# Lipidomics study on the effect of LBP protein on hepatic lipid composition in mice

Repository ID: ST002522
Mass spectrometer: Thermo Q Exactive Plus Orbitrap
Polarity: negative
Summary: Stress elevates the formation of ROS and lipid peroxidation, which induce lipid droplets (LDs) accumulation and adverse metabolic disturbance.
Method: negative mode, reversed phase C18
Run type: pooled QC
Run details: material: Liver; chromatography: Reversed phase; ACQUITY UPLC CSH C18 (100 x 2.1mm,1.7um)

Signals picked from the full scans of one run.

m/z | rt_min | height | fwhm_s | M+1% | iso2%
698.5868 | 11.58 | 3.8e5 | 7 | 54 | 39
1178.7790 | 11.58 | 3.5e5 | 7 | 69 | -
894.6606 | 11.58 | 3.2e5 | 10 | 59 | -
725.6064 | 11.58 | 1.5e5 | 7 | 43 | -
776.6024 | 11.58 | 1.3e5 | 7 | - | -
755.6082 | 11.58 | 8.8e4 | 6 | - | -
774.5819 | 11.58 | 8.5e4 | 6 | - | -
757.5441 | 11.60 | 1.1e6 | 7 | - | -
818.6283 | 11.60 | 5.7e5 | 8 | 56 | 18
703.5079 | 11.60 | 5.4e5 | 6 | 48 | 36
682.5999 | 11.60 | 4.2e5 | 6 | 43 | 11
756.5453 | 11.60 | 2.7e5 | 6 | - | -
862.6633 | 11.60 | 2.4e5 | 7 | - | -
1103.7327 | 11.60 | 2.2e5 | 8 | 69 | 24
730.5269 | 11.60 | 1.9e5 | 6 | 53 | -
673.5744 | 11.60 | 1.8e5 | 7 | 48 | -
672.5711 | 11.60 | 1.4e5 | 8 | - | -
713.5375 | 11.60 | 1.3e5 | 6 | 41 | -
767.4579 | 11.60 | 1.3e5 | 7 | - | -
783.5616 | 11.60 | 1.2e5 | 7 | - | -
316.9477 | 11.60 | 1.0e5 | 15 | - | -
724.5713 | 11.60 | 9.7e4 | 11 | - | -
656.5845 | 11.63 | 6.7e5 | 7 | 47 | 13
695.5279 | 11.63 | 5.7e5 | 7 | 45 | -
1209.7314 | 11.63 | 4.8e5 | 20 | 73 | -
872.5782 | 11.63 | 3.3e5 | 7 | 47 | 21
646.5554 | 11.63 | 2.6e5 | 6 | 45 | 28
802.6390 | 11.63 | 1.9e5 | 7 | 43 | -
712.5657 | 11.63 | 1.7e5 | 7 | 45 | -
638.5748 | 11.63 | 1.5e5 | 13 | 38 | -
694.5293 | 11.63 | 1.4e5 | 4 | - | -
936.6291 | 11.63 | 1.1e5 | 7 | - | -
960.6721 | 11.63 | 1.1e5 | 7 | - | -
640.5448 | 11.65 | 6.2e5 | 6 | - | -
663.5697 | 11.65 | 4.4e5 | 7 | - | -
1152.7633 | 11.65 | 3.0e5 | 7 | 70 | -
848.5794 | 11.65 | 2.5e5 | 7 | 52 | -
718.5636 | 11.65 | 2.2e5 | 6 | - | -
820.5872 | 11.65 | 2.1e5 | 9 | 65 | -
664.5887 | 11.65 | 2.0e5 | 9 | 67 | -
828.5739 | 11.65 | 1.6e5 | 22 | - | -
1277.7179 | 11.65 | 1.2e5 | 15 | 69 | -
940.5671 | 11.65 | 1.0e5 | 13 | - | -
916.5684 | 11.65 | 9.3e4 | 4 | - | -
658.4791 | 11.65 | 9.3e4 | 6 | - | -
762.5997 | 11.65 | 8.3e4 | 9 | 47 | -
712.6095 | 11.65 | 7.7e4 | 9 | - | -
738.5365 | 11.67 | 1.2e6 | 7 | 48 | 16
692.5451 | 11.67 | 1.1e6 | 7 | 43 | -
1213.7666 | 11.67 | 4.7e5 | 23 | 69 | 27
578.5520 | 11.67 | 3.1e5 | 6 | 37 | -
714.6046 | 11.67 | 2.9e5 | 6 | - | -
705.5249 | 11.67 | 1.7e5 | 6 | - | -
732.5503 | 11.67 | 1.5e5 | 9 | - | -
872.6376 | 11.67 | 1.1e5 | 7 | - | -
721.5431 | 11.70 | 2.0e5 | 8 | 47 | -
934.6561 | 11.70 | 1.9e5 | 6 | 61 | 21
920.6765 | 11.70 | 1.6e5 | 8 | 54 | -
702.5449 | 11.72 | 1.4e6 | 7 | 45 | -
654.5661 | 11.72 | 1.2e5 | 13 | 50 | -
788.6177 | 11.72 | 7.4e4 | 11 | - | -
796.5867 | 11.74 | 1.3e6 | 7 | 54 | 16
840.6575 | 11.74 | 9.3e5 | 6 | 59 | 17
758.5710 | 11.74 | 8.5e5 | 10 | 47 | 30
708.6151 | 11.74 | 5.7e5 | 11 | 54 | -
862.6486 | 11.74 | 3.7e5 | 17 | 43 | 39
776.6022 | 11.74 | 1.7e5 | 7 | 38 | -
908.6451 | 11.74 | 1.5e5 | 6 | 64 | -
725.6063 | 11.74 | 1.4e5 | 7 | 40 | -
864.5757 | 11.74 | 1.2e5 | 6 | - | -
889.6737 | 11.74 | 1.1e5 | 6 | - | -
822.6021 | 11.77 | 1.3e6 | 7 | 48 | 15
890.5908 | 11.77 | 9.7e4 | 7 | - | -
871.6618 | 11.77 | 9.5e4 | 9 | - | -
846.5644 | 11.79 | 1.0e6 | 6 | 58 | -
693.5792 | 11.79 | 1.0e6 | 6 | 47 | -
1079.7318 | 11.79 | 4.1e5 | 14 | 72 | 31
796.5477 | 11.79 | 3.8e5 | 7 | 55 | -
882.6285 | 11.79 | 2.6e5 | 6 | - | -
914.5517 | 11.79 | 2.6e5 | 4 | - | -
1496.9216 | 11.79 | 1.7e5 | 6 | 68 | -
715.6046 | 11.79 | 1.3e5 | 13 | - | -
766.5784 | 11.79 | 1.3e5 | 7 | - | -
864.5321 | 11.79 | 9.2e4 | 6 | - | -
846.6692 | 11.82 | 1.4e6 | 6 | 46 | -
844.6437 | 11.82 | 6.3e5 | 7 | - | -
640.5449 | 11.82 | 5.8e5 | 6 | - | -
698.5914 | 11.82 | 5.1e5 | 8 | 45 | -
718.5620 | 11.82 | 3.4e5 | 4 | 40 | -
808.5848 | 11.82 | 2.0e5 | 7 | 51 | -
630.5826 | 11.82 | 9.5e4 | 6 | - | -
993.6496 | 11.84 | 4.4e5 | 7 | - | -
970.7188 | 11.84 | 2.5e5 | 7 | - | -
707.6020 | 11.84 | 8.3e4 | 4 | - | -
704.5588 | 11.86 | 4.0e5 | 11 | 47 | -
987.6327 | 11.86 | 2.2e5 | 10 | - | -
1072.7412 | 11.86 | 1.3e5 | 11 | 74 | -
214.4254 | 11.88 | 1.3e6 | 7 | 14 | -
847.6473 | 11.88 | 8.5e5 | 7 | 60 | 48
214.6762 | 11.88 | 6.5e5 | 7 | - | -
1739.3413 | 11.88 | 3.5e5 | 6 | - | -
941.6413 | 11.88 | 2.4e5 | 8 | - | -
1000.2118 | 11.88 | 1.8e5 | 18 | 83 | -
971.6564 | 11.88 | 1.4e5 | 7 | - | -
657.5127 | 11.91 | 1.3e6 | 8 | 33 | -
874.6663 | 11.91 | 3.5e5 | 10 | 58 | -
301.2181 | 11.91 | 2.8e5 | 7 | - | -
225.1128 | 11.91 | 1.1e5 | 124 | - | -
668.4292 | 11.91 | 1.0e5 | 7 | - | -
230.0205 | 11.91 | 8.2e4 | 31 | - | -
207.1022 | 11.91 | 7.6e4 | 32 | - | -
840.6578 | 11.93 | 4.9e5 | 7 | - | -
723.5936 | 11.93 | 4.1e5 | 5 | - | -
732.5472 | 11.93 | 3.8e5 | 5 | - | -
945.7055 | 11.93 | 3.1e5 | 4 | - | -
680.5836 | 11.93 | 2.6e5 | 7 | - | -
936.6707 | 11.93 | 2.5e5 | 7 | 55 | -
750.5817 | 11.93 | 2.2e5 | 7 | - | -
944.7055 | 11.93 | 2.1e5 | 7 | - | -
1713.3259 | 11.93 | 2.0e5 | 10 | - | -
211.1325 | 11.93 | 1.5e5 | 10 | - | -
341.2696 | 11.93 | 1.1e5 | 42 | - | -
873.6790 | 11.93 | 1.1e5 | 10 | - | -
863.6858 | 11.95 | 1.1e6 | 7 | 55 | -
208.1657 | 11.95 | 1.0e6 | 7 | - | -
207.9212 | 11.95 | 8.9e5 | 7 | - | -
294.1790 | 11.95 | 5.0e5 | 20 | - | -
791.5429 | 11.95 | 4.7e5 | 20 | - | -
208.1720 | 11.95 | 4.4e5 | 7 | - | -
582.5112 | 11.95 | 3.5e5 | 19 | 51 | -
679.5079 | 11.95 | 3.3e5 | 5 | - | -
744.5536 | 11.95 | 2.3e5 | 20 | 45 | -
495.4421 | 11.95 | 2.3e5 | 8 | - | -
309.2069 | 11.95 | 1.1e5 | 22 | - | -
481.3322 | 11.95 | 1.1e5 | 22 | - | -
639.5215 | 11.98 | 1.4e6 | 7 | 40 | -
700.6095 | 11.98 | 9.3e5 | 7 | 45 | 24
821.6322 | 11.98 | 8.3e5 | 12 | 50 | 35
806.6069 | 11.98 | 7.3e5 | 8 | 54 | 18
816.5939 | 11.98 | 5.0e5 | 7 | 50 | -
738.5076 | 11.98 | 3.4e5 | 20 | 62 | -
986.7016 | 11.98 | 2.5e5 | 10 | 79 | -
1687.3105 | 11.98 | 2.5e5 | 4 | - | -
706.5989 | 11.98 | 2.4e5 | 7 | - | -
768.3959 | 11.98 | 2.1e5 | 5 | - | -
771.3967 | 11.98 | 2.1e5 | 5 | - | -
765.5261 | 11.98 | 1.8e5 | 16 | - | -
788.5229 | 11.98 | 1.8e5 | 22 | - | -
890.6947 | 11.98 | 1.7e5 | 14 | - | -
961.6158 | 11.98 | 1.5e5 | 7 | - | -
715.5122 | 11.98 | 1.5e5 | 18 | - | -
242.1759 | 11.98 | 1.4e5 | 15 | - | -
1686.3096 | 11.98 | 1.3e5 | 8 | - | -
915.6296 | 11.98 | 1.2e5 | 26 | - | -
870.6678 | 12.00 | 1.4e6 | 7 | 54 | -
1248.3114 | 12.00 | 5.9e5 | 5 | 100 | 67
710.6290 | 12.00 | 5.4e5 | 5 | 46 | -
693.4405 | 12.00 | 4.9e5 | 7 | 47 | -
610.5420 | 12.00 | 4.4e5 | 14 | 40 | -
792.5925 | 12.00 | 3.5e5 | 5 | 44 | -
715.5734 | 12.00 | 3.2e5 | 8 | 43 | -
223.0280 | 12.00 | 3.1e5 | 5 | - | -
846.6050 | 12.00 | 2.6e5 | 5 | - | -
480.3096 | 12.00 | 1.7e5 | 12 | - | -
452.2785 | 12.00 | 1.3e5 | 16 | - | -
491.3591 | 12.00 | 1.1e5 | 32 | - | -
716.5221 | 12.00 | 1.1e5 | 9 | - | -
784.5864 | 12.00 | 9.4e4 | 21 | - | -
293.2120 | 12.00 | 8.4e4 | 16 | - | -
790.5397 | 12.02 | 9.2e5 | 20 | - | -
1103.7337 | 12.02 | 8.5e5 | 7 | 75 | 37
910.6554 | 12.02 | 6.4e5 | 7 | 64 | -
249.9778 | 12.02 | 5.5e5 | 19 | - | -
221.1543 | 12.02 | 3.6e5 | 19 | - | -
883.6932 | 12.02 | 3.3e5 | 7 | 50 | -
810.4611 | 12.02 | 2.3e5 | 6 | - | -
311.2015 | 12.02 | 1.9e5 | 25 | - | -
220.1464 | 12.02 | 1.3e5 | 18 | - | -
377.2726 | 12.02 | 1.1e5 | 18 | - | -
443.3014 | 12.02 | 9.3e4 | 15 | - | -
243.1963 | 12.02 | 8.6e4 | 15 | - | -
257.1757 | 12.02 | 8.0e4 | 8 | - | -
208.0645 | 12.04 | 1.2e6 | 18 | 9 | -
799.6507 | 12.04 | 5.8e5 | 6 | - | -
236.1051 | 12.04 | 4.5e5 | 20 | 16 | -
737.5943 | 12.04 | 3.5e5 | 4 | - | -
852.6393 | 12.04 | 2.3e5 | 5 | - | -
1340.0686 | 12.04 | 1.9e5 | 5 | 77 | -
737.5385 | 12.04 | 1.7e5 | 7 | - | -
999.7117 | 12.04 | 1.7e5 | 20 | - | -
686.5764 | 12.04 | 1.2e5 | 6 | - | -
765.4225 | 12.04 | 1.1e5 | 4 | - | -
822.5643 | 12.04 | 1.1e5 | 5 | - | -
682.5989 | 12.04 | 1.0e5 | 5 | - | -
898.5756 | 12.04 | 9.9e4 | 10 | - | -
211.1635 | 12.04 | 8.7e4 | 6 | - | -
763.4216 | 12.04 | 8.5e4 | 8 | - | -
655.5081 | 12.07 | 8.2e5 | 7 | 42 | -
1129.7474 | 12.07 | 5.0e5 | 11 | 66 | 24
719.4562 | 12.07 | 4.5e5 | 15 | 63 | -
